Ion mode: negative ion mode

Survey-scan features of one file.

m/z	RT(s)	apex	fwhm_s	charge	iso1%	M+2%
699.134	296	2.9e1	4	-	-	-
480.005	296	2.1e1	5	-	-	-
706.110	296	1.2e1	5	-	-	-
688.091	297	9.1e0	4	-	-	-
753.224	297	1.6e1	4	-	-	-
736.075	298	3.6e1	5	-	-	-
206.094	298	9.1e0	5	-	-	-
1070.135	299	3.8e1	3	-	-	-
716.050	299	3.3e1	3	-	-	-
1127.080	299	2.4e1	5	1	104	-
116.012	299	2.1e1	5	-	-	-
615.220	299	1.5e1	3	-	-	-
467.947	299	1.0e1	4	-	-	-
107.050	299	7.1e0	5	-	-	-
456.020	299	3.3e1	4	-	-	-
785.996	299	3.2e1	3	-	-	-
1125.052	299	2.8e1	5	-	-	-
700.136	299	2.2e1	7	-	-	-
437.992	299	1.8e1	6	-	-	-
770.023	299	1.7e1	6	-	-	-
1057.175	299	1.5e1	2	-	-	-
763.325	299	1.4e1	4	-	-	-
151.040	299	1.3e1	7	-	-	-
121.032	299	1.2e1	2	-	-	-
187.944	300	3.8e1	5	-	-	-
617.066	300	2.4e1	9	-	-	-
1097.119	300	1.5e1	3	-	-	-
396.016	300	1.0e1	5	-	-	-
385.157	300	8.1e0	3	-	-	-
150.033	300	1.2e1	5	-	-	-
482.994	300	7.5e0	6	-	-	-
490.948	300	7.2e0	4	-	-	-
525.008	301	1.2e1	3	-	-	-
807.308	301	1.9e1	3	-	-	-
554.924	301	1.2e1	4	-	-	-
729.242	302	1.9e1	5	-	-	-
307.177	302	1.4e1	3	-	-	-
615.050	302	8.1e0	4	-	-	-
695.156	302	2.0e1	6	-	-	-
735.058	303	1.1e1	2	-	-	-
152.901	303	5.1e0	4	-	-	-
477.072	303	1.6e1	6	-	-	-
754.250	303	9.7e0	3	-	-	-
383.168	303	5.1e0	5	-	-	-
178.069	304	1.0e1	3	-	-	-
359.133	305	8.1e0	3	-	-	-
517.137	305	2.0e1	4	-	-	-
733.066	305	1.2e1	3	-	-	-
558.058	305	7.1e0	4	-	-	-
571.257	306	1.7e1	4	-	-	-
134.986	306	7.1e0	4	-	-	-
973.379	306	5.1e0	3	-	-	-
183.015	306	1.6e1	20	-	-	-
908.292	306	5.2e0	5	-	-	-
823.322	307	1.5e1	7	-	-	-
615.218	307	1.3e1	5	-	-	-
117.933	307	1.0e1	5	-	-	-
189.022	307	9.1e0	2	-	-	-
592.165	307	8.1e0	5	-	-	-
532.089	307	2.0e1	5	-	-	-
889.304	307	7.1e0	5	-	-	-
681.309	307	4.1e0	3	-	-	-
936.266	307	3.0e0	4	-	-	-
611.115	308	2.2e1	3	-	-	-
190.930	308	5.1e0	7	-	-	-
415.208	308	3.5e1	5	-	-	-
980.334	308	7.1e0	5	-	-	-
781.337	308	4.1e0	5	-	-	-
657.109	309	1.6e1	5	-	-	-
115.923	309	1.6e1	8	-	-	-
445.115	309	1.2e1	4	-	-	-
179.058	309	6.4e0	4	-	-	-
536.317	309	1.1e1	4	-	-	-
777.080	309	4.1e0	4	-	-	-
795.319	310	7.1e0	2	-	-	-
428.110	311	1.1e1	4	-	-	-
101.025	311	9.4e0	4	-	-	-
123.897	311	6.1e0	3	-	-	-
161.046	312	1.3e1	7	-	-	-
763.352	312	5.1e0	4	-	-	-
134.865	312	4.1e0	5	-	-	-
235.099	312	2.7e1	4	-	-	-
515.175	312	2.1e1	4	-	-	-
164.054	312	1.2e1	6	-	-	-
919.328	312	9.1e0	5	-	-	-
571.133	312	6.1e0	5	-	-	-
162.985	313	1.3e1	5	-	-	-
672.263	313	5.1e0	3	-	-	-
353.110	313	3.1e1	4	-	-	-
632.095	313	1.5e1	5	-	-	-
779.289	313	1.3e1	3	-	-	-
455.198	313	6.1e0	5	-	-	-
997.334	313	6.1e0	5	-	-	-
229.024	314	6.1e0	5	-	-	-
830.211	314	5.1e0	3	-	-	-
551.184	314	3.5e1	4	-	-	-
777.256	314	1.3e1	5	-	-	-
100.933	314	9.1e0	7	-	-	-
755.222	314	4.1e0	3	-	-	-
117.933	315	7.7e0	3	-	-	-
875.196	315	9.1e0	3	-	-	-
121.030	316	2.5e1	5	-	-	-
979.360	316	9.1e0	5	-	-	-
121.033	316	2.9e1	4	-	-	-
537.334	317	1.4e1	5	-	-	-
924.352	317	8.1e0	6	-	-	-
414.104	317	2.1e1	5	-	-	-
563.022	317	9.2e0	3	-	-	-
173.876	317	7.1e0	4	-	-	-
561.021	318	3.3e1	4	-	-	-
481.088	318	2.8e1	5	-	-	-
115.922	318	1.6e1	7	-	-	-
416.119	318	7.8e0	5	-	-	-
134.989	318	1.1e1	11	-	-	-
746.306	319	1.7e1	5	-	-	-
633.252	319	6.1e0	6	-	-	-
745.325	319	2.6e1	6	-	-	-
164.049	319	9.1e0	5	-	-	-
759.245	320	2.4e1	4	-	-	-
725.195	320	1.7e1	3	-	-	-
145.928	320	7.1e0	7	-	-	-
875.268	321	1.4e1	5	-	-	-
206.972	321	1.3e1	4	-	-	-
824.340	321	1.2e1	4	-	-	-
760.250	321	1.3e1	11	-	-	-
468.032	321	1.2e1	4	-	-	-
470.172	322	6.1e0	4	-	-	-
133.012	322	1.3e1	6	-	-	-
840.310	322	5.1e0	3	-	-	-
795.308	323	1.7e1	4	-	-	-
675.225	323	1.5e1	4	-	-	-
190.932	323	7.1e0	5	-	-	-
137.010	324	3.9e1	6	-	-	-
114.939	324	7.1e0	6	-	-	-
112.987	324	7.1e0	6	-	-	-
174.886	324	5.1e0	5	-	-	-
103.922	324	1.3e1	8	-	-	-
654.181	324	7.1e0	3	-	-	-
478.089	325	2.3e1	3	-	-	-
745.316	325	9.1e0	3	-	-	-
179.108	325	2.3e1	6	-	-	-
115.924	325	1.7e1	15	-	-	-
502.167	325	1.5e1	4	-	-	-
462.114	325	1.3e1	3	-	-	-
772.117	325	8.1e0	4	-	-	-
708.110	326	2.9e1	8	-	-	-
700.248	326	8.1e0	5	-	-	-
100.930	326	7.1e0	5	-	-	-
562.120	326	4.1e0	4	-	-	-
690.098	326	2.8e1	5	-	-	-
699.283	326	1.4e1	5	-	-	-
146.937	326	9.1e0	4	-	-	-
600.253	327	1.0e1	3	-	-	-
118.996	327	6.1e0	9	-	-	-
764.307	327	5.4e0	5	-	-	-
783.412	327	3.0e0	5	-	-	-
599.253	327	1.5e1	5	-	-	-
105.937	328	5.1e0	3	-	-	-
421.135	328	3.0e0	3	-	-	-
559.302	329	3.0e0	4	-	-	-
683.376	329	7.1e0	3	-	-	-
477.061	329	4.1e0	5	-	-	-
790.219	330	9.1e0	4	-	-	-
352.853	330	6.1e0	4	-	-	-
789.232	330	2.9e1	4	-	-	-
103.922	330	8.2e0	4	-	-	-
427.097	331	1.2e1	5	-	-	-
179.112	331	7.1e0	3	-	-	-
657.086	331	6.0e0	5	-	-	-
678.162	331	1.7e1	3	-	-	-
125.101	331	1.6e1	4	-	-	-
206.978	331	1.3e1	5	-	-	-
478.101	331	8.1e0	3	-	-	-
699.284	332	1.1e1	4	-	-	-
115.003	332	5.1e0	4	-	-	-
757.241	333	2.2e1	5	-	-	-
827.258	334	8.1e0	4	-	-	-
759.261	335	1.5e1	5	-	-	-
736.127	335	7.1e0	4	-	-	-
146.937	335	9.8e0	7	-	-	-
796.309	336	7.1e0	6	-	-	-
117.930	336	1.0e1	3	-	-	-
471.184	336	9.1e0	4	-	-	-
730.065	336	8.6e0	4	-	-	-
811.264	338	6.1e0	5	-	-	-
557.290	338	3.0e0	5	-	-	-
207.110	339	1.0e1	3	-	-	-
387.174	339	2.8e1	4	-	-	-
181.126	340	2.3e1	6	-	-	-
225.117	340	3.8e1	5	-	-	-
183.013	340	1.3e1	4	-	-	-
701.069	340	5.1e0	4	-	-	-
125.877	341	1.1e1	6	-	-	-
500.161	341	8.4e0	4	-	-	-
767.377	341	8.1e0	4	-	-	-
821.301	341	7.1e0	9	-	-	-
779.319	341	6.1e0	4	-	-	-
173.873	341	1.1e1	9	-	-	-
229.015	341	7.1e0	5	-	-	-
144.918	341	6.1e0	5	-	-	-
101.941	341	4.8e0	5	-	-	-
557.290	341	3.0e0	5	-	-	-
102.950	343	2.6e1	24	-	-	-
664.282	343	2.4e1	4	-	-	-
521.146	343	1.3e1	2	-	-	-
179.110	343	8.1e0	3	-	-	-
112.988	344	2.3e1	7	-	-	-
708.134	344	1.0e1	7	-	-	-
223.063	345	3.5e1	5	-	-	-
691.103	345	2.7e1	3	-	-	-
865.226	345	5.1e0	5	-	-	-
601.270	345	3.2e1	5	-	-	-
692.120	345	1.3e1	2	-	-	-
620.316	345	8.1e0	4	-	-	-
134.986	345	8.1e0	6	-	-	-
521.336	346	3.2e1	4	-	-	-
604.301	346	7.1e0	6	-	-	-
892.269	346	5.1e0	4	-	-	-
753.137	346	5.1e0	4	-	-	-
210.949	346	3.0e0	4	-	-	-
146.941	346	1.3e1	16	-	-	-
587.279	346	1.1e1	6	-	-	-
133.015	346	9.5e0	5	-	-	-
162.989	346	9.1e0	3	-	-	-
764.315	347	1.2e1	5	-	-	-
791.316	347	9.1e0	3	-	-	-
179.105	347	9.0e0	5	-	-	-
206.977	348	2.1e1	6	-	-	-
810.297	348	5.1e0	4	-	-	-
183.019	348	1.4e1	7	-	-	-
178.986	349	1.8e1	8	-	-	-
100.934	349	1.2e1	15	-	-	-
114.931	350	5.1e0	9	-	-	-
153.878	350	4.1e0	6	-	-	-
549.293	350	4.1e0	4	-	-	-
1039.405	350	3.0e0	3	-	-	-
115.921	350	1.7e1	13	-	-	-
125.898	350	1.2e1	4	-	-	-
133.016	350	7.3e0	8	-	-	-
561.328	350	7.1e0	4	-	-	-
112.982	350	6.1e0	4	-	-	-
523.352	351	1.7e1	6	-	-	-
546.113	351	2.0e1	3	-	-	-
819.274	351	1.2e1	4	-	-	-
145.931	352	1.0e1	4	-	-	-
428.169	352	5.1e0	5	-	-	-
128.935	352	4.1e0	4	-	-	-
977.327	352	3.9e0	5	-	-	-
521.344	352	3.2e1	8	-	-	-
465.107	353	1.1e1	4	-	-	-
218.874	353	7.1e0	5	-	-	-
117.935	354	1.1e1	8	-	-	-
270.869	354	4.1e0	6	-	-	-
570.096	355	5.5e0	5	-	-	-
103.922	355	1.4e1	6	-	-	-
522.336	355	1.4e1	6	-	-	-
217.866	355	8.1e0	4	-	-	-
521.344	356	3.2e1	6	-	-	-
633.268	357	3.1e1	5	-	-	-
206.984	358	1.2e1	5	-	-	-
532.033	359	3.1e1	5	-	-	-
592.192	359	2.3e1	3	-	-	-
1008.144	359	3.6e1	3	-	-	-
1011.157	359	2.0e1	3	-	-	-
248.850	359	1.6e1	3	-	-	-
596.058	359	8.4e0	3	-	-	-
179.891	359	8.1e0	5	-	-	-
521.045	359	6.1e0	3	-	-	-
998.293	360	3.1e1	5	1	66	-
474.096	360	2.7e1	2	-	-	-
544.103	360	2.6e1	7	-	-	-
476.323	360	1.3e1	3	-	-	-
593.045	360	8.6e0	5	-	-	-
178.982	360	8.1e0	7	-	-	-
809.353	360	7.0e0	3	-	-	-
428.114	360	3.6e1	6	-	-	-
573.037	360	2.4e1	6	-	-	-
449.072	360	2.0e1	4	-	-	-
115.922	360	1.9e1	13	-	-	-
978.202	360	1.5e1	5	-	-	-
992.203	360	1.4e1	3	-	-	-
600.972	360	9.1e0	4	-	-	-
562.081	360	9.1e0	3	-	-	-
341.104	361	3.1e1	3	-	-	-
573.028	361	2.4e1	4	1	58	-
586.050	361	2.2e1	4	-	-	-
354.115	361	2.1e1	5	-	-	-
115.925	361	1.9e1	6	-	-	-
564.078	361	1.8e1	3	-	-	-
117.929	361	1.5e1	5	-	-	-
765.380	361	1.3e1	4	-	-	-
571.283	361	1.2e1	4	-	-	-
1020.162	361	5.1e0	3	-	-	-
371.122	361	3.3e1	8	-	-	-
162.989	361	9.1e0	8	-	-	-
496.099	362	3.0e1	5	-	-	-
691.961	362	2.8e1	7	-	-	-
971.227	362	1.7e1	7	-	-	-
336.047	362	1.5e1	5	-	-	-
806.322	362	7.1e0	6	-	-	-
521.334	362	2.3e1	4	-	-	-
549.035	362	1.4e1	5	-	-	-
662.986	362	9.1e0	3	-	-	-
342.106	362	8.1e0	4	-	-	-
565.021	363	2.4e1	4	-	-	-
593.188	363	1.3e1	4	-	-	-
584.043	363	3.1e0	4	-	-	-
575.319	363	8.1e0	7	-	-	-
795.322	363	5.1e0	8	-	-	-
722.970	364	7.1e0	2	-	-	-
762.284	364	6.3e0	2	-	-	-
563.347	365	1.4e1	8	-	-	-
765.413	365	1.1e1	5	-	-	-
123.902	366	9.1e0	4	-	-	-
592.183	366	3.2e1	4	-	-	-
183.020	367	1.7e1	7	-	-	-
571.271	367	7.1e0	6	-	-	-
146.942	368	1.7e1	8	-	-	-
161.045	368	6.1e0	5	-	-	-
574.236	368	3.0e0	4	-	-	-
225.115	368	2.6e1	7	-	-	-
112.988	368	4.1e0	3	-	-	-
171.110	369	1.0e1	3	-	-	-
559.303	369	8.1e0	8	-	-	-
115.920	369	1.8e1	9	-	-	-
100.937	369	1.3e1	6	-	-	-
181.127	369	6.7e0	4	-	-	-
431.136	370	1.6e1	7	-	-	-
980.294	370	8.1e0	4	-	-	-
979.296	370	6.6e0	3	-	-	-
206.974	370	1.6e1	6	-	-	-
619.320	370	1.1e1	3	-	-	-
990.117	371	4.1e0	5	-	-	-
491.155	371	3.4e1	4	-	-	-
821.334	371	3.2e1	10	-	-	-
117.930	371	1.6e1	6	-	-	-
461.163	372	1.1e1	4	-	-	-
765.363	372	4.1e0	5	-	-	-
102.954	372	2.2e1	4	-	-	-
561.318	372	1.2e1	4	-	-	-
114.935	373	7.1e0	5	-	-	-
103.925	373	1.1e1	7	-	-	-
127.870	374	8.1e0	11	-	-	-
803.319	375	5.1e0	8	-	-	-
102.949	375	2.1e1	8	-	-	-
125.902	375	9.7e0	6	-	-	-
162.841	375	7.9e0	3	-	-	-
555.295	376	4.1e0	4	-	-	-
592.182	377	2.4e1	9	-	-	-
811.333	377	5.1e0	3	-	-	-
127.873	377	9.1e0	6	-	-	-
219.860	378	4.1e0	3	-	-	-
151.925	378	4.1e0	4	-	-	-
728.208	378	3.0e0	5	-	-	-
178.982	379	1.4e1	4	-	-	-
690.089	379	8.1e0	3	-	-	-
162.895	380	6.1e0	5	-	-	-
117.931	381	1.4e1	4	-	-	-
223.102	381	1.0e1	7	-	-	-
641.128	381	2.4e1	5	-	-	-
577.313	381	1.0e1	4	-	-	-
675.270	382	2.5e1	7	-	-	-
117.927	382	1.2e1	7	-	-	-
118.994	382	7.1e0	5	-	-	-
146.940	382	2.5e1	6	-	-	-
577.303	382	7.3e0	3	-	-	-
141.867	382	4.1e0	5	-	-	-
492.104	383	2.6e1	4	-	-	-
640.115	383	3.0e1	7	-	-	-
691.251	383	1.5e1	4	-	-	-
757.233	383	5.1e0	4	-	-	-
114.938	384	9.1e0	5	-	-	-
101.940	384	6.1e0	7	-	-	-
127.870	384	1.0e1	3	-	-	-
123.905	384	7.1e0	5	-	-	-
677.303	385	1.2e1	3	-	-	-
135.903	385	6.1e0	4	-	-	-
210.960	385	4.1e0	5	-	-	-
174.875	385	9.1e0	4	-	-	-
160.851	385	8.8e0	6	-	-	-
178.852	385	6.1e0	5	-	-	-
599.267	385	4.1e0	4	-	-	-
115.920	386	2.9e1	10	-	-	-
206.980	386	1.7e1	5	-	-	-
134.988	386	1.2e1	8	-	-	-
146.943	386	1.0e1	3	-	-	-
162.988	387	1.7e1	14	-	-	-
125.875	387	1.8e1	18	-	-	-
133.013	388	7.3e0	2	-	-	-
114.943	388	7.1e0	2	-	-	-
605.363	389	2.0e1	9	-	-	-
117.930	389	1.6e1	7	-	-	-
663.262	389	4.1e0	5	-	-	-
134.992	389	1.1e1	11	-	-	-
610.094	389	6.1e0	7	-	-	-
229.025	389	5.1e0	5	-	-	-
492.117	390	1.3e1	7	-	-	-
145.933	391	1.5e1	6	-	-	-
134.896	391	9.1e0	5	-	-	-
478.134	392	1.2e1	7	-	-	-
